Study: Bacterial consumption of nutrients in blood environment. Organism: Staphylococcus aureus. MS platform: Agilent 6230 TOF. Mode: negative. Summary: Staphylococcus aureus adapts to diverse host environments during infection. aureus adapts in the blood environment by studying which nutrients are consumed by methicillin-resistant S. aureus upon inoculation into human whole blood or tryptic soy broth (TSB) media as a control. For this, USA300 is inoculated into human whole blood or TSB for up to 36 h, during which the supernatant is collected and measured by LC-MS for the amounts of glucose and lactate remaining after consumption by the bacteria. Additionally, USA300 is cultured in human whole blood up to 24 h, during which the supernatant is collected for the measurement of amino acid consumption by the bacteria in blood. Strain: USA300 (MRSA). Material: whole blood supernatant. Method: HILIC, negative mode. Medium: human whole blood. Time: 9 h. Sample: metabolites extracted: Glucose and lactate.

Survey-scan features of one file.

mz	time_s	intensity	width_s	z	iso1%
317.033	183	7.7e3	21	-	-
362.943	183	7.6e3	63	-	-
529.106	183	7.6e3	21	-	-
373.061	183	7.2e3	15	-	-
167.008	183	6.2e3	13	-	-
225.060	184	3.2e4	10	-	-
478.290	184	2.7e4	9	1	34
1011.653	184	2.3e4	37	-	-
576.268	184	2.2e4	12	1	34
195.042	184	1.4e4	34	-	-
309.152	184	8.9e3	34	-	-
265.039	184	7.6e3	21	-	-
283.134	184	7.2e3	30	-	-
173.998	184	6.7e3	12	-	-
209.028	185	2.3e4	44	-	-
293.053	185	1.3e4	10	-	-
576.803	185	1.1e4	39	-	-
997.639	185	9.8e3	39	1	74
1039.681	185	7.3e3	36	1	67
323.147	185	6.7e3	9	-	-
383.136	185	6.2e3	9	-	-
861.709	186	9.0e3	40	1	58
243.045	186	6.9e3	11	-	-
387.106	186	6.1e3	10	-	-
247.044	186	6.0e3	9	-	-
847.694	187	1.0e4	43	1	64
696.763	187	7.4e3	38	-	-
489.127	187	7.4e3	17	-	-
157.009	188	1.5e4	134	-	-
1012.656	188	1.5e4	40	1	56
314.168	188	7.4e3	89	-	-
514.890	188	6.2e3	134	-	-
476.276	189	2.7e4	11	-	-
574.254	189	1.9e4	13	1	33
267.030	189	1.3e4	19	-	-
341.198	189	1.2e4	88	-	-
232.937	189	1.1e4	19	-	-
180.839	189	1.0e4	90	-	-
204.981	189	9.8e3	25	-	-
483.158	189	9.2e3	22	-	-
596.246	189	6.7e3	7	-	-
63.992	190	3.2e4	101	-	-
204.033	190	1.3e4	29	-	-
237.076	190	1.1e4	6	-	-
452.277	191	2.4e4	11	1	32
550.253	191	2.0e4	11	1	28
240.007	191	1.8e4	38	-	-
299.151	191	1.4e4	6	-	-
166.015	191	9.1e3	72	-	-
397.140	191	6.5e3	23	-	-
116.926	192	2.0e4	54	-	-
154.868	192	1.7e4	64	-	-
176.841	192	1.6e4	96	-	-
456.844	192	1.4e4	43	-	-
201.038	192	1.0e4	10	-	-
183.025	192	9.8e3	39	-	-
445.132	192	8.5e3	24	-	-
239.044	192	8.4e3	7	-	-
431.127	192	8.2e3	72	-	-
438.186	192	7.0e3	7	-	-
252.907	193	1.4e4	69	-	-
455.117	193	7.4e3	18	-	-
400.910	193	6.9e3	8	-	-
439.167	193	6.8e3	14	-	-
1058.902	193	6.7e3	47	-	-
224.505	193	6.7e3	16	-	-
417.075	194	2.3e4	87	-	-
439.087	194	1.7e4	63	-	-
154.965	194	1.7e4	77	-	-
274.895	194	1.1e4	20	-	-
201.044	194	9.5e3	16	-	-
238.956	194	7.8e3	8	-	-
139.011	194	7.1e3	22	-	-
165.020	195	2.9e4	91	-	-
379.091	195	1.5e4	14	-	-
387.113	195	1.0e4	14	-	-
161.041	195	7.8e3	108	-	-
218.967	195	7.4e3	5	-	-
514.802	195	7.0e3	54	-	-
152.990	195	6.2e3	5	-	-
133.946	196	2.2e4	52	-	-
404.106	196	1.3e4	19	-	-
272.914	196	9.5e3	29	-	-
138.968	196	6.5e3	15	-	-
1056.920	197	1.6e4	61	-	-
116.952	197	1.3e4	54	-	-
621.228	197	1.3e4	16	-	-
179.053	197	1.1e4	63	-	-
156.864	197	1.0e4	64	-	-
201.801	197	9.7e3	53	-	-
156.923	197	8.8e3	80	-	-
267.114	197	8.1e3	29	-	-
223.043	197	7.6e3	13	-	-
285.055	197	6.1e3	16	-	-
523.250	198	3.0e4	16	1	33
157.862	198	1.6e4	65	-	-
394.845	198	1.0e4	64	-	-
1037.987	198	9.8e3	11	-	-
482.139	198	6.8e3	16	-	-
200.096	199	1.7e4	89	-	-
235.091	199	1.3e4	11	-	-
420.128	199	1.3e4	20	1	35
270.918	199	1.3e4	6	-	-
174.956	199	1.1e4	14	-	-
383.143	199	8.4e3	18	-	-
353.199	199	7.1e3	7	-	-
332.850	199	6.7e3	41	-	-
94.980	199	6.0e3	18	-	-
171.056	200	2.3e4	35	-	-
204.981	200	9.3e3	34	-	-
178.935	201	1.1e4	8	-	-
476.217	201	1.0e4	10	-	-
284.969	201	1.0e4	47	-	-
293.065	201	1.0e4	14	-	-
72.943	201	7.0e3	82	-	-
298.077	201	6.4e3	6	-	-
269.129	202	2.1e4	107	-	-
214.922	202	1.9e4	44	-	-
823.553	202	1.4e4	12	1	52
378.240	202	1.3e4	14	-	-
681.319	202	1.0e4	21	1	49
156.021	202	7.1e3	20	-	-
167.014	202	6.8e3	7	-	-
441.236	202	6.8e3	14	-	-
453.104	203	1.7e4	16	-	-
174.962	203	8.4e3	7	-	-
317.027	203	7.8e3	21	-	-
251.075	203	7.6e3	10	-	-
218.967	203	7.6e3	14	-	-
279.071	204	6.6e3	11	-	-
401.127	205	1.5e4	15	-	-
270.915	205	1.4e4	37	-	-
277.069	205	1.4e4	11	-	-
202.093	205	1.2e4	80	-	-
239.034	205	1.2e4	24	-	-
212.011	205	1.0e4	16	-	-
304.088	205	9.9e3	13	-	-
151.873	205	7.6e3	70	-	-
717.058	205	7.3e3	15	-	-
173.996	205	6.5e3	30	-	-
301.134	205	6.4e3	15	-	-
389.124	205	5.9e3	14	-	-
418.118	206	3.2e4	16	-	-
540.142	206	1.9e4	14	-	-
147.024	206	1.6e4	31	-	-
721.095	206	1.6e4	15	-	-
299.147	206	1.1e4	29	-	-
566.158	206	1.1e4	16	-	-
699.112	206	8.8e3	15	-	-
238.948	206	8.0e3	9	-	-
779.051	206	7.9e3	16	-	-
164.008	206	7.8e3	46	-	-
815.339	206	6.7e3	14	-	-
439.237	207	1.2e4	56	-	-
661.096	207	6.6e3	13	-	-
541.136	208	3.2e4	14	1	23
659.095	208	1.5e4	15	-	-
211.928	208	1.4e4	29	-	-
984.994	208	1.3e4	128	-	-
841.054	208	1.0e4	17	-	-
211.962	208	1.0e4	15	-	-
819.072	208	9.8e3	16	-	-
274.898	209	9.2e3	17	-	-
617.154	209	8.7e3	18	-	-
599.096	209	8.4e3	15	-	-
203.045	209	8.3e3	40	-	-
223.040	209	6.4e3	7	-	-
225.023	210	8.0e3	12	-	-
382.096	210	7.5e3	17	-	-
265.036	210	7.1e3	8	-	-
223.899	210	6.4e3	56	-	-
282.974	211	1.9e4	45	-	-
268.902	211	9.7e3	54	-	-
607.125	211	7.5e3	12	-	-
229.110	211	6.8e3	58	-	-
157.978	212	1.4e4	46	-	-
173.044	212	1.4e4	43	-	-
194.031	212	7.2e3	17	-	-
499.306	212	6.9e3	81	-	-
237.079	213	1.6e4	21	-	-
242.090	213	1.1e4	74	-	-
70.946	213	1.0e4	84	-	-
248.040	213	7.5e3	6	-	-
255.030	214	2.5e4	14	1	18
144.032	214	1.9e4	90	-	-
116.951	214	1.3e4	20	-	-
378.918	214	1.1e4	190	-	-
439.233	214	1.1e4	10	-	-
251.066	214	7.9e3	9	-	-
138.888	214	7.5e3	50	-	-
230.008	215	1.8e4	18	-	-
235.092	215	1.2e4	31	-	-
250.059	215	9.4e3	12	-	-
396.144	215	9.1e3	47	-	-
275.072	215	6.6e3	7	-	-
266.050	215	6.1e3	9	-	-
154.926	216	2.4e4	81	-	-
195.038	216	9.9e3	19	-	-
551.364	216	8.2e3	74	-	-
259.814	216	8.0e3	57	-	-
